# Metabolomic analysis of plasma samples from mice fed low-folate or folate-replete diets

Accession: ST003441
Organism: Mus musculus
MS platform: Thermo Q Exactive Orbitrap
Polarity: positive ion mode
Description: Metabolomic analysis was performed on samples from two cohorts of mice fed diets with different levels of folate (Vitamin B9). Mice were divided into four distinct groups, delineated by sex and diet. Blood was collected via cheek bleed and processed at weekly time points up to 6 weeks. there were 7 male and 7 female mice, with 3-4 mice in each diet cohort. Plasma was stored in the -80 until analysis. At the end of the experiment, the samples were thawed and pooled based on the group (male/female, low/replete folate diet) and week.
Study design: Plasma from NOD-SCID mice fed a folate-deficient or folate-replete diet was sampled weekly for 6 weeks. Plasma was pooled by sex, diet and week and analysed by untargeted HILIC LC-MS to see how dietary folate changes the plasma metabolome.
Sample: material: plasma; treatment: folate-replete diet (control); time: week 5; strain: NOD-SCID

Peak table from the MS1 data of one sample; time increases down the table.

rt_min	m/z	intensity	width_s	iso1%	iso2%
1.62	92.507	2.6e5	12	-	-
1.62	233.915	2.6e5	91	-	-
1.62	189.892	2.1e5	13	-	-
1.62	81.618	2.0e5	20	-	-
1.62	201.641	1.8e5	8	-	-
1.64	769.591	5.9e5	20	-	-
1.64	828.550	4.8e5	21	62	-
1.64	742.573	4.1e5	28	-	-
1.64	608.463	3.9e5	20	-	-
1.64	87.622	3.8e5	25	-	-
1.64	862.627	3.8e5	16	-	-
1.64	628.194	3.6e5	7	-	-
1.64	491.373	2.9e5	7	-	-
1.66	92.844	6.5e5	16	-	-
1.66	820.619	6.4e5	15	51	-
1.66	678.469	5.3e5	22	-	-
1.66	758.219	4.5e5	23	-	-
1.66	759.221	3.8e5	21	-	-
1.66	84.060	3.7e5	17	-	-
1.66	78.174	3.0e5	9	-	-
1.66	235.913	2.3e5	10	-	-
1.66	86.839	1.9e5	13	-	-
1.68	744.588	6.1e5	21	65	-
1.68	634.539	5.4e5	20	-	-
1.68	767.576	4.5e5	14	-	-
1.68	87.623	3.8e5	10	-	-
1.68	848.613	3.5e5	5	-	-
1.70	223.064	6.1e5	14	-	-
1.70	90.290	5.5e5	22	-	-
1.70	636.556	5.1e5	31	-	-
1.70	758.015	4.1e5	10	-	-
1.70	166.026	3.3e5	14	-	-
1.70	729.589	3.3e5	10	-	-
1.70	743.577	3.1e5	14	-	-
1.70	825.617	3.1e5	18	-	-
1.70	92.842	2.9e5	24	-	-
1.70	267.172	2.5e5	10	-	-
1.70	85.842	2.1e5	15	-	-
1.72	90.064	5.8e5	25	-	-
1.72	284.295	5.7e5	12	-	-
1.72	245.226	5.6e5	13	-	-
1.72	87.623	4.6e5	8	-	-
1.72	311.314	4.6e5	15	-	-
1.72	315.174	3.9e5	23	-	-
1.72	392.254	3.8e5	14	-	-
1.72	84.506	3.7e5	30	-	-
1.72	336.326	3.4e5	10	-	-
1.72	297.082	3.2e5	13	-	-
1.72	90.401	3.0e5	25	-	-
1.72	299.258	3.0e5	14	-	-
1.72	799.667	2.6e5	12	-	-
1.72	198.185	2.5e5	11	-	-
1.72	750.540	2.4e5	16	-	-
1.72	196.649	2.4e5	23	-	-
1.72	90.288	2.0e5	27	-	-
1.72	84.172	2.0e5	14	-	-
1.74	277.216	5.5e5	8	-	-
1.74	561.536	5.3e5	16	-	-
1.74	281.247	4.2e5	14	-	-
1.74	770.600	3.9e5	20	-	-
1.74	321.242	3.7e5	20	-	-
1.74	760.218	3.6e5	9	-	-
1.74	257.267	3.5e5	23	-	-
1.74	84.731	3.2e5	17	-	-
1.74	118.065	3.2e5	41	-	-
1.74	251.000	3.1e5	14	-	-
1.74	732.606	2.7e5	9	-	-
1.74	251.200	2.6e5	23	-	-
1.74	635.544	2.5e5	6	-	-
1.74	205.086	2.3e5	8	-	-
1.75	303.232	4.2e5	17	-	-
1.75	742.537	4.0e5	18	-	-
1.75	415.211	3.7e5	17	-	-
1.75	102.055	2.3e5	8	-	-
1.77	572.371	4.9e5	22	-	-
1.77	264.240	4.5e5	14	-	-
1.77	453.368	3.9e5	15	-	-
1.77	785.647	3.9e5	28	-	-
1.77	84.619	3.2e5	27	-	-
1.77	295.227	3.2e5	10	-	-
1.77	297.242	2.9e5	13	-	-
1.77	580.432	2.9e5	10	-	-
1.77	675.540	2.7e5	14	-	-
1.77	277.201	2.5e5	15	-	-
1.77	87.734	2.4e5	24	-	-
1.77	271.226	2.1e5	7	-	-
1.79	527.297	6.2e5	14	-	-
1.79	98.984	4.0e5	27	-	-
1.79	223.169	3.7e5	31	-	-
1.79	331.002	2.7e5	8	-	-
1.81	731.605	5.9e5	28	-	-
1.81	524.330	5.5e5	21	-	-
1.81	89.953	3.2e5	8	-	-
1.81	104.107	3.1e5	24	-	-
1.81	249.185	2.6e5	32	-	-
1.81	298.274	2.5e5	9	-	-
1.83	479.296	6.4e5	18	-	-
1.83	775.601	5.5e5	30	-	-
1.83	816.639	4.8e5	21	-	-
1.83	787.663	4.6e5	37	-	-
1.83	480.344	4.1e5	16	-	-
1.83	221.154	2.8e5	16	-	-
1.83	421.317	2.7e5	14	-	-
1.85	184.069	6.2e5	8	-	-
1.85	524.413	5.7e5	18	-	-
1.85	424.342	5.7e5	16	-	-
1.85	80.049	5.5e5	7	-	-
1.85	483.328	5.2e5	20	-	-
1.85	536.371	3.7e5	23	-	-
1.85	764.597	3.3e5	14	-	-
1.85	509.343	3.2e5	13	-	-
1.85	189.149	3.1e5	26	-	-
1.85	520.033	2.9e5	10	-	-
1.87	503.297	5.4e5	20	-	-
1.87	265.180	5.2e5	13	-	-
1.87	166.063	3.7e5	29	-	-
1.87	87.044	3.6e5	8	-	-
1.87	163.075	3.5e5	8	-	-
1.87	211.169	3.4e5	18	-	-
1.87	520.021	3.2e5	25	-	-
1.87	760.511	2.5e5	13	-	-
1.89	104.105	4.4e5	24	-	-
1.89	97.101	4.4e5	14	-	-
1.89	253.143	4.1e5	8	-	-
1.89	101.096	3.5e5	7	-	-
1.91	566.322	5.6e5	16	-	-
1.91	815.694	5.4e5	36	-	-
1.91	506.361	4.8e5	18	-	-
1.91	496.633	4.6e5	10	-	-
1.91	520.654	4.3e5	17	-	-
1.91	124.083	4.0e5	22	-	-
1.91	482.294	3.6e5	12	-	-
1.91	87.623	3.5e5	8	-	-
1.91	192.138	2.9e5	12	-	-
1.91	153.128	2.7e5	15	-	-
1.91	115.075	2.6e5	13	-	-
1.91	524.687	2.6e5	10	-	-
1.91	254.175	2.4e5	7	-	-
1.91	281.174	2.2e5	15	-	-
1.91	179.143	1.8e5	13	-	-
1.93	398.326	5.1e5	14	-	-
1.93	992.674	4.4e5	15	-	-
1.93	496.043	4.3e5	14	-	-
1.93	113.060	3.6e5	10	-	-
1.93	175.148	3.6e5	13	-	-
1.93	220.133	3.5e5	9	-	-
1.93	86.095	2.5e5	10	-	-
1.93	429.372	2.2e5	9	-	-
1.93	822.596	2.0e5	8	-	-
1.95	254.211	6.4e5	10	-	-
1.95	549.375	6.0e5	25	-	-
1.95	464.283	5.3e5	15	-	-
1.95	184.069	5.1e5	7	-	-
1.95	255.159	4.9e5	12	-	-
1.95	214.180	4.0e5	15	-	-
1.95	172.170	3.5e5	10	-	-
1.95	427.360	3.2e5	17	-	-
1.97	372.311	5.1e5	14	-	-
1.97	163.133	4.9e5	10	-	-
1.97	540.366	4.1e5	20	-	-
1.97	496.629	4.1e5	16	-	-
1.97	217.107	3.8e5	22	-	-
1.97	517.331	3.3e5	7	-	-
1.97	272.222	2.9e5	8	-	-
1.97	483.364	2.8e5	20	-	-
1.97	123.080	2.6e5	15	-	-
1.97	117.055	2.5e5	5	-	-
1.97	200.164	2.4e5	12	-	-
1.97	504.344	2.2e5	15	-	-
1.97	151.112	2.0e5	26	-	-
1.98	502.329	5.8e5	23	-	-
1.98	496.053	3.8e5	9	-	-
1.98	237.196	3.0e5	44	-	-
1.98	159.065	2.8e5	8	-	-
1.98	598.432	1.7e5	12	-	-
2.00	368.279	3.6e5	17	-	-
2.00	650.439	2.3e5	9	-	-
2.00	166.026	2.0e5	6	-	-
2.00	207.138	2.0e5	9	-	-
2.00	731.427	1.9e5	7	-	-
2.00	513.338	1.9e5	17	-	-
2.02	476.306	3.6e5	10	-	-
2.02	786.673	2.6e5	21	-	-
2.02	183.102	2.5e5	26	-	-
2.02	534.296	2.3e5	17	-	-
2.02	199.169	2.2e5	34	-	-
2.02	240.232	1.9e5	10	-	-
2.04	432.280	6.2e5	10	-	-
2.04	98.071	5.5e5	5	-	-
2.04	216.196	4.9e5	15	-	-
2.04	347.222	4.5e5	15	-	-
2.04	233.102	4.2e5	7	-	-
2.04	580.433	2.6e5	13	-	-
2.04	536.336	2.3e5	7	-	-
2.04	113.071	2.0e5	20	-	-
2.04	195.138	1.8e5	7	-	-
2.06	181.159	5.2e5	8	-	-
2.06	170.096	4.4e5	422	-	-
2.06	574.316	3.8e5	22	-	-
2.06	344.279	3.5e5	9	-	-
